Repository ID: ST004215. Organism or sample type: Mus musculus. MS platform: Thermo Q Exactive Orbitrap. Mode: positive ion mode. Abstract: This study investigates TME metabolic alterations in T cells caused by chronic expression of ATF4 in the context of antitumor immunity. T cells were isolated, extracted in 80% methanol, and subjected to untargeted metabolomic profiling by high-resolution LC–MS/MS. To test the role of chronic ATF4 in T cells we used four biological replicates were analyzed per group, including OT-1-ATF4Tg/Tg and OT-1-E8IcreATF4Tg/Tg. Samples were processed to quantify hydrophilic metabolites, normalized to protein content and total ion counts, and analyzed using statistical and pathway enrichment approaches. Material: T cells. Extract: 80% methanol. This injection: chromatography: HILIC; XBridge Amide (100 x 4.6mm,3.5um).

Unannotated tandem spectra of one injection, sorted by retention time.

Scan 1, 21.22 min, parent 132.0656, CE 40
m/z | rel. int. (%)
69.0700 | 5
86.0964 | 100

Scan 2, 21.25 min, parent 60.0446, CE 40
m/z | rel. int. (%)
55.2887 | 91
58.5420 | 100

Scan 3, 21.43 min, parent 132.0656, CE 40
m/z | rel. int. (%)
55.4133 | 1
56.6808 | 1
62.8794 | 1
69.0700 | 6
76.3104 | 1
78.8469 | 1
85.3615 | 1
86.0964 | 100
90.3136 | 1
112.6730 | 1

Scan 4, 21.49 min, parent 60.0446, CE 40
m/z | rel. int. (%)
60.0446 | 100

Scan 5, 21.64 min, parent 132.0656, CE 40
m/z | rel. int. (%)
69.0700 | 5
86.0964 | 100
132.0653 | 1

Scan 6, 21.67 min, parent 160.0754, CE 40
m/z | rel. int. (%)
50.6007 | 81
52.4513 | 79
63.2713 | 96
85.0284 | 100
103.0389 | 100

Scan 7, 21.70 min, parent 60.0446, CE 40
m/z | rel. int. (%)
58.9296 | 14
60.0446 | 100

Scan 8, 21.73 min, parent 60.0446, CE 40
m/z | rel. int. (%)
50.1801 | 100

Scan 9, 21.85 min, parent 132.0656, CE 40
m/z | rel. int. (%)
69.0699 | 5
86.0964 | 100

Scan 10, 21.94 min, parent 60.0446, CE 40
m/z | rel. int. (%)
50.8000 | 20
54.8597 | 20
56.0689 | 21
57.0234 | 21
60.0445 | 100

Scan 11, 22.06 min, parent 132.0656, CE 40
m/z | rel. int. (%)
50.5593 | 1
59.8633 | 1
69.0698 | 6
86.0964 | 100
108.8048 | 1
121.7040 | 1
126.3746 | 1

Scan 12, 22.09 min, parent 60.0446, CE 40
m/z | rel. int. (%)
56.4784 | 86
57.1930 | 100

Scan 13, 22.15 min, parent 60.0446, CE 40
m/z | rel. int. (%)
60.0013 | 30
60.0445 | 100

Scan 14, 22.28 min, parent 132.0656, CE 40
m/z | rel. int. (%)
69.0699 | 4
86.0964 | 100
124.1134 | 1
132.0659 | 1

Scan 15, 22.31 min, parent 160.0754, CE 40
m/z | rel. int. (%)
57.0762 | 45
60.0808 | 65
78.0309 | 54
78.1019 | 55
103.0393 | 100
105.0699 | 66

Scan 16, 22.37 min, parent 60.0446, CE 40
m/z | rel. int. (%)
50.6519 | 23
52.0288 | 22
54.8276 | 20
55.7170 | 20
58.3873 | 21
60.0447 | 100

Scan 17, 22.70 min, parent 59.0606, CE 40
m/z | rel. int. (%)
51.0431 | 100

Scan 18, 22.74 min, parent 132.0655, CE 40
m/z | rel. int. (%)
69.0699 | 4
86.0964 | 100

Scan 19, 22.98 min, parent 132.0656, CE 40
m/z | rel. int. (%)
69.0700 | 4
86.0964 | 100

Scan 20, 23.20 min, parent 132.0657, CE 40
m/z | rel. int. (%)
66.0835 | 1
69.0700 | 3
86.0964 | 100
100.0883 | 1

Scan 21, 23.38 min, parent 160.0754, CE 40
m/z | rel. int. (%)
86.4131 | 57
92.8026 | 59
103.0389 | 100
105.6697 | 66
153.7445 | 57

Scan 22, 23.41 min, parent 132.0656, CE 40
m/z | rel. int. (%)
69.0700 | 4
86.0964 | 100

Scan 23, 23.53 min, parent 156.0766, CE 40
m/z | rel. int. (%)
58.0654 | 53
81.0447 | 31
138.0659 | 100
156.0784 | 59

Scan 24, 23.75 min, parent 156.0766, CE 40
m/z | rel. int. (%)
58.0653 | 39
70.9681 | 12
81.0448 | 18
138.0661 | 100
156.0795 | 52

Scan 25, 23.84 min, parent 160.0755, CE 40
m/z | rel. int. (%)
56.8592 | 46
61.2334 | 46
63.8292 | 45
103.0389 | 100
117.8697 | 54
124.3582 | 50
153.7119 | 69

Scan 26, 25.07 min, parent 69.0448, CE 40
m/z | rel. int. (%)
69.0448 | 100

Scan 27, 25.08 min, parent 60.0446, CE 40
m/z | rel. int. (%)
59.0606 | 19
60.0446 | 100
60.0810 | 35

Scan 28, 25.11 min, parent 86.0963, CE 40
m/z | rel. int. (%)
69.0700 | 14
86.0964 | 100

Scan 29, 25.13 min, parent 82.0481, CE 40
m/z | rel. int. (%)
55.0376 | 100
58.0146 | 96
66.3672 | 97

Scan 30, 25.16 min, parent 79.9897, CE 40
m/z | rel. int. (%)
73.4336 | 100
77.6314 | 99

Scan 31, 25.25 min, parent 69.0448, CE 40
m/z | rel. int. (%)
69.0448 | 100

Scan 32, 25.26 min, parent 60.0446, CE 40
m/z | rel. int. (%)
52.2868 | 2
60.0446 | 100

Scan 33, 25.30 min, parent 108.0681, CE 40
m/z | rel. int. (%)
54.9014 | 36
67.0417 | 100
73.9277 | 40
81.0868 | 37

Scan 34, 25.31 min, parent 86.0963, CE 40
m/z | rel. int. (%)
69.0699 | 13
86.0964 | 100

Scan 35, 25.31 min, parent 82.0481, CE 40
m/z | rel. int. (%)
54.0341 | 100
55.0375 | 56
55.7075 | 35
59.7856 | 35
66.2437 | 29

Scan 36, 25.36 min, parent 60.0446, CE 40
m/z | rel. int. (%)
50.3765 | 100
54.0408 | 70

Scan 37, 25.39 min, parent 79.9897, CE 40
m/z | rel. int. (%)
53.0263 | 70
56.4158 | 100
60.3386 | 85
60.6013 | 84
61.2101 | 74
69.9339 | 83
72.9792 | 85

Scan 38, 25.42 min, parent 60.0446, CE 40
m/z | rel. int. (%)
52.7484 | 80
56.1059 | 88
57.9192 | 91
57.9946 | 100

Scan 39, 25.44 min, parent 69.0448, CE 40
m/z | rel. int. (%)
69.0448 | 100

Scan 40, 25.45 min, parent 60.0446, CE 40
m/z | rel. int. (%)
59.0607 | 61
60.0447 | 100
60.0557 | 19
60.0810 | 11

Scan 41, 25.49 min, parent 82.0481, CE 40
m/z | rel. int. (%)
51.8457 | 37
54.0341 | 100
55.0375 | 77
57.8762 | 43
61.0497 | 41
65.7987 | 41

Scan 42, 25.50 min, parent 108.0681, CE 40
m/z | rel. int. (%)
50.6359 | 27
51.2177 | 29
55.6736 | 28
67.0417 | 100
96.7635 | 32
99.0577 | 37

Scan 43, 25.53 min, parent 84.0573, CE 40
m/z | rel. int. (%)
56.0498 | 100
61.2914 | 12

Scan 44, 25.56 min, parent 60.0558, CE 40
m/z | rel. int. (%)
52.6102 | 9
56.2369 | 10
60.0557 | 100

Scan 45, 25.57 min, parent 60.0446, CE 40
m/z | rel. int. (%)
52.0348 | 71
60.0447 | 100

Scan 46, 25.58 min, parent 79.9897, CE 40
m/z | rel. int. (%)
52.8594 | 64
59.6847 | 69
61.3854 | 80
66.6032 | 71
72.5450 | 78
73.9733 | 100

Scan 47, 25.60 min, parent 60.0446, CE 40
m/z | rel. int. (%)
56.3192 | 100

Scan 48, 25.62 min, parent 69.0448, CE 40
m/z | rel. int. (%)
68.8797 | 1
69.0448 | 100

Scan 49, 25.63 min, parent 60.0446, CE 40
m/z | rel. int. (%)
59.0606 | 80
60.0447 | 100
60.0556 | 31
60.0639 | 15
60.0810 | 12

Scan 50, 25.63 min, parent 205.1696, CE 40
m/z | rel. int. (%)
57.0087 | 1
83.9084 | 1
205.1699 | 100

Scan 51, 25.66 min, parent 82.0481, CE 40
m/z | rel. int. (%)
53.9978 | 49
54.0342 | 96
55.0375 | 100
70.9473 | 48
74.0674 | 47
82.0481 | 93
